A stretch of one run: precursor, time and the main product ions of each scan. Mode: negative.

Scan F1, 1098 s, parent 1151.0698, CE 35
mz,int
949.064,5.5
981.106,3.5
1008.754,4.5
1027.131,4.7
1044.558,3.4
1052.882,9.0
1070.219,10.8
1070.833,37.3
1088.723,33.3
1113.828,67.8
1114.548,100.0
1131.719,4.1
1132.416,26.3

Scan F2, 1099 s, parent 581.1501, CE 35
mz,int
209.079,5.1
239.133,8.9
269.116,7.5
299.185,5.1
311.194,3.2
329.126,5.3
371.040,58.2
401.108,70.0
419.166,11.5
431.115,29.2
443.027,13.3
460.988,100.0
473.137,20.0
490.403,9.1
491.003,73.1
503.153,8.4
521.229,5.9
545.018,5.0
563.031,25.5

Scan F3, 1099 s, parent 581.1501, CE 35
mz,int
209.131,3.3
210.062,4.0
239.093,3.6
240.162,3.1
269.231,3.5
270.191,6.4
299.048,3.1
300.034,3.5
329.180,3.7
371.028,21.1
372.033,52.1
401.179,26.6
402.137,61.5
419.161,6.1
420.098,12.8
431.164,12.5
432.154,32.2
444.125,16.1
461.152,29.3
462.064,100.0
473.355,5.6
474.031,20.1
491.199,22.6
491.996,98.4
504.156,9.4
521.975,13.0
546.161,4.7
564.078,36.3

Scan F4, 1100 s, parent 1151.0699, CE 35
mz,int
1070.764,23.6
1088.614,25.6
1114.178,100.0
1132.429,18.8

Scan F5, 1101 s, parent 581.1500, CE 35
mz,int
209.027,5.5
239.212,7.5
269.190,7.5
299.149,4.9
329.091,6.0
371.026,62.7
401.036,68.8
419.108,12.2
431.092,32.9
443.136,14.5
461.040,100.0
473.122,18.4
490.934,86.8
503.093,10.2
521.024,6.3
545.099,3.5
563.016,23.5

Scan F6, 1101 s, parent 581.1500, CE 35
mz,int
210.111,3.3
239.171,7.1
240.171,3.7
269.091,4.5
300.240,3.3
329.097,3.7
330.218,4.6
370.939,22.3
372.054,46.1
401.072,22.2
402.052,70.8
419.009,6.8
420.134,18.6
431.250,9.9
432.164,32.9
443.341,4.4
444.162,12.3
461.156,32.3
462.049,100.0
473.164,3.0
474.140,21.6
491.142,20.6
492.086,94.6
504.203,8.3
521.475,4.9
522.187,11.1
545.969,4.5
564.102,40.7

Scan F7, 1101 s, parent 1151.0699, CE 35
mz,int
551.206,3.1
1026.871,3.2
1042.880,3.3
1044.766,5.4
1052.315,8.0
1062.676,3.5
1070.654,44.8
1088.715,32.7
1106.777,9.4
1112.930,6.0
1114.155,100.0
1114.959,4.1
1132.525,29.6

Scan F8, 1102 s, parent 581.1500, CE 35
mz,int
209.162,4.7
239.172,7.1
269.095,6.3
299.156,4.3
329.129,5.9
371.063,62.0
401.171,65.7
419.151,9.3
431.020,30.2
443.166,13.0
461.021,100.0
473.047,18.4
491.028,80.2
503.071,10.0
521.161,7.1
545.039,3.6
563.034,23.4

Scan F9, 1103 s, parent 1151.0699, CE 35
mz,int
818.738,4.6
950.741,4.5
1070.208,8.5
1070.851,38.1
1088.832,32.6
1096.286,3.0
1106.826,6.4
1113.017,5.6
1113.707,8.3
1114.335,100.0
1132.280,29.9
1132.906,10.4

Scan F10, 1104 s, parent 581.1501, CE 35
mz,int
209.150,4.5
239.105,7.3
269.243,7.2
299.139,4.8
311.149,3.5
329.176,5.8
371.049,58.1
401.056,71.5
419.093,12.2
431.158,29.2
443.023,12.3
461.027,100.0
473.041,17.6
490.988,84.3
503.004,7.3
521.062,6.2
545.102,3.6
563.022,23.3

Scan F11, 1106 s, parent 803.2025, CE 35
mz,int
235.066,5.1
275.249,4.1
329.158,5.1
337.418,3.3
345.198,8.6
387.067,9.5
429.245,6.2
465.089,100.0
641.128,3.3
723.365,3.0
740.768,11.4
770.882,3.3
785.124,8.7

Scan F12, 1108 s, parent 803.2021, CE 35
mz,int
299.126,3.9
340.960,7.8
345.119,5.6
375.130,4.2
465.204,100.0
483.051,11.0
578.332,5.9
597.044,3.6
640.169,11.2
641.250,15.0
653.354,6.1
727.763,14.8
752.446,3.3
753.872,5.1
758.840,39.2
765.970,3.5
771.438,7.5
780.513,5.0
781.801,3.9
784.767,19.8
785.396,4.0
793.674,6.9

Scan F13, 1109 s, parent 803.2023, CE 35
mz,int
271.017,4.0
327.151,3.8
345.060,17.2
464.967,100.0
479.427,7.9
483.093,3.5
490.015,4.1
525.188,4.3
528.505,9.2
584.781,6.4
641.159,16.5
699.851,3.1
701.811,3.8
708.693,5.9
740.437,4.1
758.510,14.9
759.324,10.8
784.366,4.9
785.217,5.7

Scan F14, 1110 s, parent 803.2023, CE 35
mz,int
257.106,6.3
314.130,20.6
345.133,38.4
346.294,31.0
437.406,21.3
448.412,8.6
465.197,100.0
466.153,63.4
522.098,14.4
598.178,24.3
656.324,40.8
658.736,36.0
665.242,25.9
720.023,19.0
742.058,17.2
760.005,18.5
781.227,15.5
782.006,14.4

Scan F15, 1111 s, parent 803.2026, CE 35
mz,int
235.241,3.6
285.017,4.7
345.140,20.5
374.958,3.2
465.097,100.0
482.854,5.7
638.688,3.3
639.953,8.0
640.894,5.5
703.936,4.1
706.580,8.9
741.694,3.5
752.073,3.6
758.064,7.0
759.029,18.7
784.225,7.5
784.921,8.6
785.579,5.1

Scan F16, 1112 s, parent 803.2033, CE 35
mz,int
264.956,12.2
335.359,12.3
345.010,77.0
440.892,10.1
464.865,100.0
483.006,39.5
640.966,18.7
644.907,12.3
677.508,37.9
705.740,10.1
715.366,22.9
717.138,12.3
718.098,30.4
734.717,9.1
740.865,56.6
756.153,36.8
771.142,17.1
784.871,25.5
786.906,24.0

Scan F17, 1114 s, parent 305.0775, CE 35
mz,int
114.918,18.9
132.027,100.0
144.141,4.1
146.124,38.3
171.049,14.9
172.068,3.9
189.078,94.3
190.111,69.7
207.069,12.6
208.139,4.9
243.140,21.8
261.075,85.7
287.018,61.0

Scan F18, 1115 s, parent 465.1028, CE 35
mz,int
167.142,3.8
344.986,25.8
346.040,100.0
356.095,3.8
376.037,11.7
448.065,6.2

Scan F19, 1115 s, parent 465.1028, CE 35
mz,int
167.084,5.9
235.090,4.9
345.038,100.0
355.089,4.6
375.087,9.8
446.973,5.2

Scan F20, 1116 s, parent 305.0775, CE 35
mz,int
115.000,18.4
132.009,100.0
144.183,4.0
145.998,34.9
171.081,14.9
172.141,3.7
189.096,84.6
190.041,62.7
207.094,6.6
208.130,3.9
243.110,16.2
261.089,84.9
287.015,57.4

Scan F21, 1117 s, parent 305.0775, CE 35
mz,int
115.089,17.1
132.036,100.0
144.077,3.7
146.073,35.8
171.111,13.9
189.081,91.0
190.069,56.6
207.074,9.9
208.151,5.0
243.012,19.1
261.029,83.9
287.064,56.3

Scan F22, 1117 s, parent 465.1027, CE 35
mz,int
167.063,5.0
235.175,4.9
345.003,100.0
355.088,4.0
374.979,9.7
447.098,5.0

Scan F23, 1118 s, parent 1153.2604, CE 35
mz,int
407.180,15.6
413.171,10.1
423.053,8.5
425.048,7.9
449.088,13.3
451.113,8.8
575.047,45.3
577.021,43.5
587.065,8.4
692.916,10.4
695.167,19.3
701.002,23.0
713.133,6.1
737.102,12.3
738.864,38.9
820.949,8.4
846.933,14.9
862.966,40.6
864.946,100.0
874.927,8.6
906.937,19.4
965.065,14.3
983.073,96.7
1001.032,47.7
1008.967,8.0
1026.339,10.7
1026.999,69.2
1134.837,76.5

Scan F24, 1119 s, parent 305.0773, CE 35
mz,int
115.089,19.5
132.104,100.0
144.083,4.4
146.140,32.0
171.073,16.3
172.027,4.2
189.019,79.4
190.029,57.7
207.094,15.5
208.094,5.3
243.056,18.3
261.112,88.4
287.011,51.6

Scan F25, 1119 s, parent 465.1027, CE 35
mz,int
167.035,5.5
235.117,4.7
344.976,100.0
355.049,4.2
375.047,10.7
447.044,5.2

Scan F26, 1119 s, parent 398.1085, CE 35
mz,int
352.011,100.0

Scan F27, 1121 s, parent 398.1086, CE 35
mz,int
351.984,100.0

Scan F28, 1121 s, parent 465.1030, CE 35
mz,int
167.064,5.3
235.164,5.5
345.030,100.0
355.048,4.5
375.034,10.7
447.127,4.9
451.075,3.3

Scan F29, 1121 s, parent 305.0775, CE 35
mz,int
115.085,16.2
132.107,100.0
144.130,3.3
146.071,34.3
171.120,16.4
172.152,4.4
189.067,91.8
190.104,63.1
207.065,30.4
208.176,13.9
243.104,15.6
261.143,83.6
287.070,61.0

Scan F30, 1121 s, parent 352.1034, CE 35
mz,int
146.065,4.0
190.074,100.0
232.102,20.5
262.058,18.4
291.955,36.8

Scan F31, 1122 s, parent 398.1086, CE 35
mz,int
351.960,100.0

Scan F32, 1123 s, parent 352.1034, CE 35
mz,int
146.166,4.2
190.104,100.0
232.079,22.1
262.071,18.0
291.971,37.0

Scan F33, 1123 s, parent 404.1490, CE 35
mz,int
306.044,100.0

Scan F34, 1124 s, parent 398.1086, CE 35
mz,int
317.162,4.9
351.967,100.0

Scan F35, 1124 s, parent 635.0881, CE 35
mz,int
301.028,4.9
302.060,3.8
313.080,10.5
423.151,4.1
465.044,100.0
482.988,59.2

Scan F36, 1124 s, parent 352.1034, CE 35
mz,int
146.176,4.7
190.071,100.0
232.035,20.0
262.011,21.3
291.928,35.5

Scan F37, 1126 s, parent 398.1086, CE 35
mz,int
317.122,5.2
351.931,100.0

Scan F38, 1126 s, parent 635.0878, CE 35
mz,int
235.165,3.2
301.047,5.5
302.085,5.6
313.090,9.9
423.079,7.0
465.032,100.0
482.996,57.2
617.012,3.2

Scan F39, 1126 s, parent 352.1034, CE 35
mz,int
146.166,3.5
190.113,100.0
232.058,19.2
261.997,21.0
291.985,37.9

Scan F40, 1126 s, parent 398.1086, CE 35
mz,int
176.005,6.0
191.055,100.0
317.033,3.8
352.090,11.6
352.850,5.1

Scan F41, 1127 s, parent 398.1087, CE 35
mz,int
317.062,4.7
352.001,100.0

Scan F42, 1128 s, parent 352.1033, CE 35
mz,int
190.058,100.0
232.095,19.7
261.976,22.4
291.971,38.4

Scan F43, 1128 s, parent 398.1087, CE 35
mz,int
176.103,6.4
191.028,100.0
352.436,14.3

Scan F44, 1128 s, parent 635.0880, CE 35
mz,int
235.033,4.3
271.077,3.2
301.036,5.7
302.101,5.4
313.118,10.3
423.150,11.3
465.045,100.0
483.026,63.0
603.840,4.8
617.012,5.3

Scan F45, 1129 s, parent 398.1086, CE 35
mz,int
351.964,100.0

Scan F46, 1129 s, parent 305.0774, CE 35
mz,int
115.045,20.3
132.027,100.0
144.166,4.9
146.045,38.4
171.049,15.6
172.041,4.5
189.034,98.1
190.087,65.7
207.131,16.7
208.179,5.4
243.058,22.8
261.108,94.9
286.994,57.8

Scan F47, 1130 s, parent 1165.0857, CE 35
mz,int
396.291,21.9
599.108,19.3
724.007,70.9
726.829,19.1
727.812,27.3
733.063,24.6
734.198,28.1
841.365,20.8
866.033,23.5
868.169,19.8
874.952,29.5
876.078,45.9
877.179,19.0
931.154,39.2
948.588,58.6
949.347,27.0
950.890,21.9
995.014,34.5
1012.125,38.0
1013.017,77.1
1036.633,18.1
1037.259,46.9
1038.214,41.7
1070.699,33.8
1102.207,57.9
1120.660,100.0
1121.263,27.4
1129.380,28.7

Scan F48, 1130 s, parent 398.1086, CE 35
mz,int
176.096,4.9
191.040,100.0
352.025,5.8
352.784,9.6

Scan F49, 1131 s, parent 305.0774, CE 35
mz,int
114.992,18.6
132.052,100.0
144.107,4.5
146.062,37.1
171.057,16.9
172.128,4.0
189.073,89.9
190.013,64.1
207.095,10.8
208.152,5.1
243.142,18.4
261.081,88.7
287.034,55.8

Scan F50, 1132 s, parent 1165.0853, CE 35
mz,int
339.354,26.9
434.200,71.7
571.012,75.2
583.205,32.6
598.350,49.9
678.046,34.9
688.270,32.7
764.606,35.0
841.085,28.1
875.960,50.9
886.181,91.2
896.244,30.3
922.991,41.9
930.651,100.0
948.710,93.8
951.022,41.9
967.008,41.9
993.000,30.3
993.842,28.1
995.287,34.9
1013.006,59.1
1070.490,64.4
1071.206,40.4
1102.279,49.3
1120.369,52.1
1132.739,28.6
1146.619,64.5
1165.076,84.8

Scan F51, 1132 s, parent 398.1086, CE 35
mz,int
317.183,3.5
352.009,100.0

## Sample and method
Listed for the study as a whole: Jatropha curcas, blank sample
MS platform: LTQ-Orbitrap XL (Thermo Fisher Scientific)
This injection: organism: Jatropha curcas; isolate: KDRI2022_SE15_JC0001; dev stage: stage 1 (female flower-buds)
Project: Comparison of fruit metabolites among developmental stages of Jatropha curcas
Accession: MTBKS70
